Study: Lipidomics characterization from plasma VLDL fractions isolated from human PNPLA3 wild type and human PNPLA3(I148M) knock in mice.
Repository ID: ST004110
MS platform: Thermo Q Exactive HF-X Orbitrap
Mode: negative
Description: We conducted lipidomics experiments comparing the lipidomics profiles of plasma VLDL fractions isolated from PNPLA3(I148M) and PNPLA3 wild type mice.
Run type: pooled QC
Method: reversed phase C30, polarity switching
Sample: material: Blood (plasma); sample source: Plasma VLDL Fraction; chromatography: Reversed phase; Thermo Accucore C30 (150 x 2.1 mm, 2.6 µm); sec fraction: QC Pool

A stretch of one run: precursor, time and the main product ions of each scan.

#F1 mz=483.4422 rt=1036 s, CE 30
483.4414 999
467.3912 181
445.9211 57
326.7746 50
322.2797 59
171.8271 52
91.0209 130
85.0283 61
75.0076 57
72.9920 68

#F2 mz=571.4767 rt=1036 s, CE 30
329.9367 99
211.1758 999
211.1638 203
121.8468 89
117.9768 99
105.8672 84
99.8762 89
93.0001 107
81.9649 92
50.8974 86

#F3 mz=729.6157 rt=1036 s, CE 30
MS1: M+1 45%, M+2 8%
453.8979 913
435.9019 999
400.9276 944
391.1219 975
375.2768 947
232.7753 889
228.9535 871
212.8166 915
139.1065 862
57.9630 860

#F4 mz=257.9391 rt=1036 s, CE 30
257.9389 999
186.8905 13
171.9557 31
146.1008 13
145.9409 28
128.0092 272
93.0273 12
89.8907 12
88.9837 11

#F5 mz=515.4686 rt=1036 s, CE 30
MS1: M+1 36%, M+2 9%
368.0236 958
192.0753 999
172.9021 967
127.0709 873
115.9739 913
88.9303 927
88.0508 893
74.9163 852
74.0046 886

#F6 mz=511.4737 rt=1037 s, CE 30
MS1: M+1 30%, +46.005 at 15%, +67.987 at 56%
511.4731 999
495.4240 264
481.4917 113
372.7523 73
173.1867 73
91.0209 232
72.9920 115
67.9476 63
59.0127 150

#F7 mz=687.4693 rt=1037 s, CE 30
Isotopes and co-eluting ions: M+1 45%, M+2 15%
621.4570 433
609.8664 441
527.1874 407
341.3937 391
308.8277 381
304.3263 383
137.8949 407
115.9197 958
112.9846 999
112.8530 417

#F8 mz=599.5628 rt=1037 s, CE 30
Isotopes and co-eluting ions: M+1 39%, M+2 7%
441.3291 858
416.2883 999
372.0920 740
369.9351 839
353.8038 723
142.0411 724
85.0582 841
69.1011 683

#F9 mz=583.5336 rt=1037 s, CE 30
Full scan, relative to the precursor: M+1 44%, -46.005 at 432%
583.5292 999
563.5254 98
383.9630 77
298.9445 91
234.7890 75
192.8161 82
93.0166 429
93.0001 78
91.0210 142
61.9997 78

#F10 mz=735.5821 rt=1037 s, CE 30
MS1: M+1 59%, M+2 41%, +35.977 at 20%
562.0366 923
203.8804 870
196.7737 909
162.1174 999
104.9547 844
76.9039 864

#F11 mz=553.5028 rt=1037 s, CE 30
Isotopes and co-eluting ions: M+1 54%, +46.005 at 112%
537.4709 873
512.8707 111
470.5503 107
470.3755 120
269.2007 108
221.7728 109
111.0604 109
91.0209 999
61.9558 114
59.0127 136

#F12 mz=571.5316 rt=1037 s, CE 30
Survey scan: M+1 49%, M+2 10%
481.1192 651
410.3565 701
347.1844 685
263.7532 663
239.0358 618
166.7917 648
162.1163 758
152.8587 706
113.1005 641
91.0211 999

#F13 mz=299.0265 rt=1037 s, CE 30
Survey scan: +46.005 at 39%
299.0266 999
282.9955 799
210.8321 127
210.8241 435
210.8113 345
59.0340 57
59.0126 68

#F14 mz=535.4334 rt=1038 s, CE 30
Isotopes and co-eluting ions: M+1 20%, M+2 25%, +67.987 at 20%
475.9318 289
467.4459 999
423.4183 315
401.9232 327
353.1693 326
292.8753 293
154.8800 272
153.9136 300
59.9263 264
57.0327 265

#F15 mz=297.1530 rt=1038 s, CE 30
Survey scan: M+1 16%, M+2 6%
297.1529 999
281.0164 27
264.9847 11
232.9247 11
211.0177 81
160.9752 12
153.8462 8
149.0087 18
62.9064 8
52.0805 7

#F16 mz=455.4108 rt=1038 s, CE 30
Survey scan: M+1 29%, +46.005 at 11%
455.4104 797
415.7529 71
309.7582 67
210.2518 999
91.0210 83
75.0740 65
75.0076 76
61.9967 65
61.9572 66
59.0127 103

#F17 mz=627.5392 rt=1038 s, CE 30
474.0788 167
357.2367 178
313.9599 178
276.3396 174
212.8335 999
212.8210 335
162.8461 141
150.1984 157
116.9273 284
91.0210 363

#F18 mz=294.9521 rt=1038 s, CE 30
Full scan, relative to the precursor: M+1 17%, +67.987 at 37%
276.8784 123
230.9862 118
212.8267 99
212.8105 140
158.9780 999
151.8972 100
128.0093 134
115.9197 224
100.9327 172
70.0232 109

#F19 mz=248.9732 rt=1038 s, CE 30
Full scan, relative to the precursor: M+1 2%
248.9731 999
112.9845 45

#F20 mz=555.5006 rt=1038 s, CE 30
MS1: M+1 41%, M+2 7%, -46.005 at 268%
555.4977 999
552.8953 30
535.4913 93
517.4291 29
481.3675 34
463.4535 71
385.8759 30
153.0706 31
93.0166 440
91.0210 154

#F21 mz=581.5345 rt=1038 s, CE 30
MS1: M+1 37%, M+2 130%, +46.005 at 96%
581.5374 470
565.4998 753
515.4706 159
489.4671 186
453.8781 136
403.8130 172
166.8251 138
131.0803 136
116.9475 117
91.0210 999

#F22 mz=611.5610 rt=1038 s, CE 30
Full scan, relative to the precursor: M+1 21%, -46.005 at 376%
611.5602 999
529.1738 119
525.7656 125
257.3192 126
233.9934 101
210.2679 893
210.2600 160
144.0951 104
93.0167 532
91.0210 205

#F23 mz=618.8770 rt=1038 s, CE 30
454.7192 258
389.6871 264
210.2611 999
183.9940 256
150.9879 433
128.0094 337
119.1611 246
100.9326 259
96.9881 296
61.9873 289

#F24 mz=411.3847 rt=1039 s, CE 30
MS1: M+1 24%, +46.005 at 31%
411.3840 999
381.3743 297
367.3582 71
366.7175 73
365.3798 183
246.7245 61
193.2245 59
82.9784 58
59.0127 286
51.9385 64

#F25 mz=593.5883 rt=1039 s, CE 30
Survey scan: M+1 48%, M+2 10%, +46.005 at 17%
593.5903 607
569.6734 122
563.5754 200
528.2816 108
509.4390 124
493.1010 109
470.7409 113
331.7361 111
91.0210 230
59.0127 999

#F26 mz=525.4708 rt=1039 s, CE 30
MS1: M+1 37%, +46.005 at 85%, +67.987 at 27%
509.4389 999
481.4847 97
458.3180 83
213.8352 74
96.0816 65
93.0005 90
91.0210 882
70.9797 67
59.0128 90

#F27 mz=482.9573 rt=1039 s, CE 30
467.3924 827
454.5220 311
452.4556 648
373.8246 288
138.1585 270
98.9666 299
91.0210 627
85.0283 295
72.9919 365
59.0127 999

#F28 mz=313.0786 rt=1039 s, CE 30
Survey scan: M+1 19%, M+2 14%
297.0475 59
269.7906 44
91.0209 999
74.9897 60
70.0984 43
59.0127 72

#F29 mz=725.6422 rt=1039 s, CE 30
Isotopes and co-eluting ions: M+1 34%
706.7422 459
681.9282 490
614.3259 480
571.9591 441
257.2758 411
231.2880 427
210.7658 505
210.7566 999
184.8055 422
74.1022 420

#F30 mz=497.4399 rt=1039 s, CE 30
481.4078 775
421.0097 98
376.0527 93
337.1965 82
210.8466 999
210.8359 176
124.0035 87
91.0210 636
71.0130 102
59.0128 116
